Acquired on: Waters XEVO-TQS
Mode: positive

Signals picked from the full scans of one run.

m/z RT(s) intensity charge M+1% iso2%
269.573 358 5.5e6 - - -
139.834 358 5.5e6 - - -
139.962 358 5.0e6 - - -
252.540 358 4.2e6 - - -
140.218 358 4.2e6 - - -
139.513 358 4.1e6 - - -
326.946 360 3.1e7 - - -
326.626 360 2.5e7 - - -
330.916 360 1.1e7 - - -
226.926 360 8.0e6 - - -
139.577 360 5.0e6 - - -
234.162 364 1.0e7 - - -
236.083 364 9.6e6 - - -
235.955 364 9.1e6 - - -
143.356 364 6.2e6 - - -
164.361 364 4.4e6 - - -
269.509 364 3.8e6 - - -
147.262 366 7.6e7 - - -
145.469 366 5.4e7 - - -
58.563 366 2.9e7 - - -
147.454 366 2.9e7 - - -
145.533 366 2.4e7 - - -
60.036 366 1.8e7 - - -
59.908 366 1.7e7 - - -
55.873 366 1.6e7 - - -
56.193 366 1.6e7 - - -
145.597 366 1.5e7 - - -
59.715 366 1.4e7 - - -
55.616 366 1.4e7 - - -
146.046 366 1.4e7 - - -
145.918 366 1.3e7 - - -
279.370 366 1.3e7 - - -
60.356 366 1.1e7 - - -
58.434 366 1.1e7 - - -
145.789 366 1.0e7 - - -
234.098 366 1.0e7 - - -
236.147 366 1.0e7 - - -
236.339 366 7.9e6 - - -
279.626 366 7.3e6 - - -
128.178 366 7.3e6 - - -
164.105 366 6.6e6 - - -
269.957 366 6.3e6 - - -
73.934 366 5.6e6 - - -
227.630 366 5.4e6 - - -
148.031 366 5.2e6 - - -
234.418 366 5.1e6 - - -
149.952 366 5.0e6 - - -
280.395 366 3.9e6 - - -
59.139 368 5.1e7 - - -
144.381 368 3.7e7 - - -
59.395 368 2.7e7 - - -
144.316 368 1.9e7 - - -
55.937 368 1.8e7 - - -
56.129 368 1.8e7 - - -
146.302 368 1.7e7 - - -
146.238 368 1.6e7 - - -
144.252 368 1.4e7 - - -
145.982 368 1.4e7 - - -
234.034 368 1.2e7 - - -
179.474 368 1.1e7 - - -
162.376 368 1.0e7 - - -
235.763 368 8.6e6 - - -
227.438 368 8.4e6 - - -
227.054 368 8.4e6 - - -
227.502 368 7.6e6 - - -
227.246 368 7.5e6 - - -
226.798 368 7.0e6 - - -
147.583 368 6.7e6 - - -
83.284 368 6.2e6 - - -
74.254 368 6.1e6 - - -
147.775 368 5.5e6 - - -
150.208 368 5.1e6 - - -
184.341 368 4.3e6 - - -
144.445 370 7.7e7 - - -
146.622 370 7.4e7 - - -
146.558 370 6.9e7 - - -
59.011 370 5.5e7 - - -
59.075 370 5.5e7 - - -
58.691 370 4.5e7 - - -
59.331 370 4.2e7 - - -
58.627 370 4.0e7 - - -
58.499 370 2.1e7 - - -
146.366 370 2.0e7 - - -
56.065 370 1.9e7 - - -
59.844 370 1.9e7 - - -
56.001 370 1.8e7 - - -
55.745 370 1.6e7 - - -
59.972 370 1.6e7 - - -
55.681 370 1.6e7 - - -
147.519 370 1.6e7 - - -
56.321 370 1.4e7 - - -
146.174 370 1.4e7 - - -
59.523 370 1.4e7 - - -
56.257 370 1.4e7 - - -
145.661 370 1.3e7 - - -
59.587 370 1.3e7 - - -
145.853 370 1.2e7 - - -
145.725 370 1.1e7 - - -
55.552 370 1.0e7 - - -
144.188 370 1.0e7 - - -
233.906 370 9.9e6 - - -
144.060 370 5.8e6 - - -
173.583 370 5.8e6 - - -
360.050 370 5.6e6 - - -
73.869 370 5.6e6 - - -
359.986 370 5.5e6 - - -
453.019 370 5.1e6 - - -
149.824 370 3.7e6 - - -
146.430 372 3.9e7 - - -
230.128 372 3.7e7 - - -
230.320 372 3.7e7 - - -
230.256 372 3.6e7 - - -
230.192 372 3.5e7 - - -
230.448 372 3.5e7 - - -
230.063 372 3.4e7 - - -
230.512 372 3.4e7 - - -
230.576 372 3.3e7 - - -
230.384 372 3.1e7 - - -
229.999 372 3.1e7 - - -
229.935 372 2.9e7 - - -
229.871 372 2.8e7 - - -
229.807 372 2.1e7 - - -
55.809 372 2.0e7 - - -
60.164 372 1.5e7 - - -
146.110 372 1.4e7 - - -
59.459 372 1.4e7 - - -
229.743 372 1.3e7 - - -
59.651 372 1.3e7 - - -
359.602 372 1.1e7 - - -
361.651 372 8.2e6 - - -
235.635 372 8.0e6 - - -
453.339 372 8.0e6 - - -
342.890 374 5.5e7 - - -
342.826 374 5.0e7 - - -
342.698 374 4.8e7 - - -
343.018 374 4.7e7 - - -
342.954 374 4.5e7 - - -
343.146 374 4.5e7 - - -
343.082 374 4.5e7 - - -
342.762 374 4.4e7 - - -
342.634 374 4.4e7 - - -
343.210 374 4.1e7 - - -
343.274 374 3.9e7 - - -
343.338 374 3.7e7 - - -
342.570 374 3.6e7 - - -
344.939 374 3.4e7 - - -
345.067 374 2.9e7 - - -
345.131 374 2.8e7 - - -
345.003 374 2.7e7 - - -
344.811 374 2.5e7 - - -
344.747 374 2.5e7 - - -
344.555 374 2.4e7 - - -
524.343 376 4.5e7 - - -
524.280 376 4.5e7 - - -
524.151 376 4.4e7 - - -
523.959 376 4.3e7 - - -
524.407 376 4.0e7 - - -
524.472 376 3.8e7 - - -
326.882 376 2.5e7 - - -
327.010 376 2.4e7 - - -
326.946 376 2.4e7 - - -
568.968 376 2.3e7 - - -
327.074 376 2.2e7 - - -
327.138 376 2.2e7 - - -
326.754 376 2.2e7 - - -
326.818 376 2.1e7 - - -
327.266 376 2.1e7 - - -
326.690 376 1.8e7 - - -
327.202 376 1.8e7 - - -
326.626 376 1.7e7 - - -
447.193 378 9.3e7 - - -
656.103 378 9.2e7 - - -
789.139 378 9.2e7 - - -
447.577 378 9.2e7 - - -
833.185 378 9.1e7 - - -
469.154 378 9.0e7 - - -
744.965 378 9.0e7 - - -
700.726 378 9.0e7 - - -
513.267 378 8.9e7 - - -
491.819 378 8.9e7 - - -
491.178 378 8.9e7 - - -
447.513 378 8.9e7 - - -
469.730 378 8.9e7 - - -
833.377 378 8.9e7 - - -
656.551 378 8.8e7 - - -
469.794 378 8.8e7 - - -
656.039 378 8.8e7 - - -
491.114 378 8.7e7 - - -
789.203 378 8.7e7 - - -
832.993 378 8.7e7 - - -
513.203 378 8.7e7 - - -
491.883 378 8.6e7 - - -
469.090 378 8.5e7 - - -
833.441 378 8.5e7 - - -
831.968 378 8.4e7 - - -
700.790 378 8.4e7 - - -
513.651 378 8.4e7 - - -
832.929 378 8.4e7 - - -
491.050 378 8.4e7 - - -
700.854 378 8.4e7 - - -
655.975 378 8.3e7 - - -
789.267 378 8.3e7 - - -
513.587 378 8.3e7 - - -
612.312 378 8.2e7 - - -
833.505 378 8.2e7 - - -
789.331 378 8.2e7 - - -
491.755 378 8.2e7 - - -
745.285 378 8.2e7 - - -
612.248 378 8.1e7 - - -
612.376 378 8.0e7 - - -
745.221 378 8.0e7 - - -
789.395 378 8.0e7 - - -
700.918 378 8.0e7 - - -
490.986 378 7.9e7 - - -
513.715 378 7.9e7 - - -
468.962 378 7.9e7 - - -
655.911 378 7.9e7 - - -
612.184 378 7.9e7 - - -
701.110 378 7.9e7 - - -
743.876 378 7.8e7 - - -
469.858 378 7.7e7 - - -
700.982 378 7.7e7 - - -
612.120 378 7.7e7 - - -
469.026 378 7.7e7 - - -
447.641 378 7.6e7 - - -
447.128 378 7.6e7 - - -
745.349 378 7.6e7 - - -
656.679 378 7.5e7 - - -
447.705 378 7.5e7 - - -
656.615 378 7.5e7 - - -
701.046 378 7.5e7 - - -
745.413 378 7.4e7 - - -
612.504 378 7.4e7 - - -
513.779 378 7.3e7 - - -
745.477 378 7.3e7 - - -
611.992 378 7.3e7 - - -
491.947 378 7.2e7 - - -
490.922 378 7.2e7 - - -
468.898 378 7.2e7 - - -
833.569 378 7.1e7 - - -
789.523 378 7.1e7 - - -
789.459 378 7.1e7 - - -
656.808 378 7.0e7 - - -
490.858 378 7.0e7 - - -
701.238 378 7.0e7 - - -
612.440 378 6.9e7 - - -
447.000 378 6.9e7 - - -
535.420 378 6.9e7 - - -
612.056 378 6.9e7 - - -
469.922 378 6.8e7 - - -
787.858 378 6.7e7 - - -
701.302 378 6.7e7 - - -
447.064 378 6.7e7 - - -
789.651 378 6.6e7 - - -
656.743 378 6.6e7 - - -
611.928 378 6.6e7 - - -
447.769 378 6.6e7 - - -
535.356 378 6.5e7 - - -
446.936 378 6.5e7 - - -
701.174 378 6.5e7 - - -
513.075 378 6.4e7 - - -
513.843 378 6.4e7 - - -
789.587 378 6.4e7 - - -
469.986 378 6.4e7 - - -
833.633 378 6.4e7 - - -
612.568 378 6.3e7 - - -
656.935 378 6.2e7 - - -
656.871 378 6.2e7 - - -
513.011 378 6.2e7 - - -
513.139 378 6.2e7 - - -
513.907 378 6.1e7 - - -
535.292 378 6.1e7 - - -
701.431 378 6.1e7 - - -
535.484 378 6.0e7 - - -
745.605 378 6.0e7 - - -
655.847 378 6.0e7 - - -
612.696 378 6.0e7 - - -
535.548 378 5.9e7 - - -
699.830 378 5.9e7 - - -
745.541 378 5.9e7 - - -
468.769 378 5.8e7 - - -
701.366 378 5.8e7 - - -
657.000 378 5.7e7 - - -
612.632 378 5.7e7 - - -
492.011 378 5.7e7 - - -
512.883 378 5.6e7 - - -
833.697 378 5.6e7 - - -
831.904 378 5.6e7 - - -
446.872 378 5.6e7 - - -
535.676 378 5.5e7 - - -
789.715 378 5.5e7 - - -
447.897 378 5.5e7 - - -
568.136 378 5.4e7 - - -
492.075 378 5.4e7 - - -
657.128 378 5.4e7 - - -
657.064 378 5.4e7 - - -
612.760 378 5.3e7 - - -
568.200 378 5.3e7 - - -
535.228 378 5.3e7 - - -
470.050 378 5.3e7 - - -
701.495 378 5.3e7 - - -
514.036 378 5.2e7 - - -
568.328 378 5.2e7 - - -
568.264 378 5.2e7 - - -
535.100 378 5.2e7 - - -
512.819 378 5.2e7 - - -
535.612 378 5.2e7 - - -
612.824 378 5.1e7 - - -
611.864 378 5.1e7 - - -
513.972 378 5.0e7 - - -
535.868 378 5.0e7 - - -
535.740 378 5.0e7 - - -
568.392 378 4.9e7 - - -
535.804 378 4.8e7 - - -
568.520 378 4.8e7 - - -
568.456 378 4.7e7 - - -
701.559 378 4.6e7 - - -
657.192 378 4.6e7 - - -
657.256 378 4.6e7 - - -
470.114 378 4.6e7 - - -
568.072 378 4.6e7 - - -
535.164 378 4.5e7 - - -
789.779 378 4.5e7 - - -
514.100 378 4.5e7 - - -
612.952 378 4.5e7 - - -
657.320 378 4.4e7 - - -
514.164 378 4.4e7 - - -
701.687 378 4.3e7 - - -
535.932 378 4.2e7 - - -
612.888 378 4.2e7 - - -
655.783 378 4.2e7 - - -
701.623 378 4.1e7 - - -
568.008 378 4.0e7 - - -
611.800 378 4.0e7 - - -
613.016 378 3.9e7 - - -
657.384 378 3.8e7 - - -
534.908 378 3.8e7 - - -
535.996 378 3.7e7 - - -
534.972 378 3.7e7 - - -
557.380 378 3.7e7 - - -
657.448 378 3.7e7 - - -
567.944 378 3.7e7 - - -
557.316 378 3.7e7 - - -
557.636 378 3.7e7 - - -
567.880 378 3.6e7 - - -
568.584 378 3.6e7 - - -
833.953 378 3.5e7 - - -
834.145 378 3.4e7 - - -
613.080 378 3.4e7 - - -
557.700 378 3.3e7 - - -
514.228 378 3.3e7 - - -
657.576 378 3.2e7 - - -
568.648 378 3.2e7 - - -
557.764 378 3.2e7 - - -
568.776 378 3.2e7 - - -
568.712 378 3.0e7 - - -
568.840 378 2.9e7 - - -
568.904 378 2.8e7 - - -
579.468 378 2.6e7 - - -
557.956 378 2.4e7 - - -
579.404 378 2.2e7 - - -
557.188 380 3.2e7 - - -
227.438 386 8.5e6 - - -
344.683 386 8.5e6 - - -
233.970 386 8.5e6 - - -
235.699 386 8.4e6 - - -
227.118 386 8.2e6 - - -
226.798 386 8.0e6 - - -
234.226 386 7.2e6 - - -
236.211 386 7.0e6 - - -
147.006 388 8.6e7 - - -
146.878 388 8.4e7 - - -
146.942 388 8.4e7 - - -
147.198 388 8.4e7 - - -
147.134 388 8.3e7 - - -
147.070 388 8.3e7 - - -
147.326 388 7.2e7 - - -
59.267 388 5.1e7 - - -
58.755 388 5.0e7 - - -
147.390 388 4.9e7 - - -
58.627 388 3.6e7 - - -
147.454 388 3.5e7 - - -
145.533 388 2.6e7 - - -
56.001 388 2.1e7 - - -
55.937 388 2.0e7 - - -
56.065 388 2.0e7 - - -
146.302 388 1.9e7 - - -
56.193 388 1.9e7 - - -
55.809 388 1.9e7 - - -
58.499 388 1.7e7 - - -
219.562 388 1.6e7 - - -
59.908 388 1.6e7 - - -
60.036 388 1.6e7 - - -
59.844 388 1.5e7 - - -
219.626 388 1.3e7 - - -
59.587 388 1.3e7 - - -
145.597 388 1.3e7 - - -
145.661 388 1.2e7 - - -
145.918 388 1.1e7 - - -
179.282 388 1.1e7 - - -
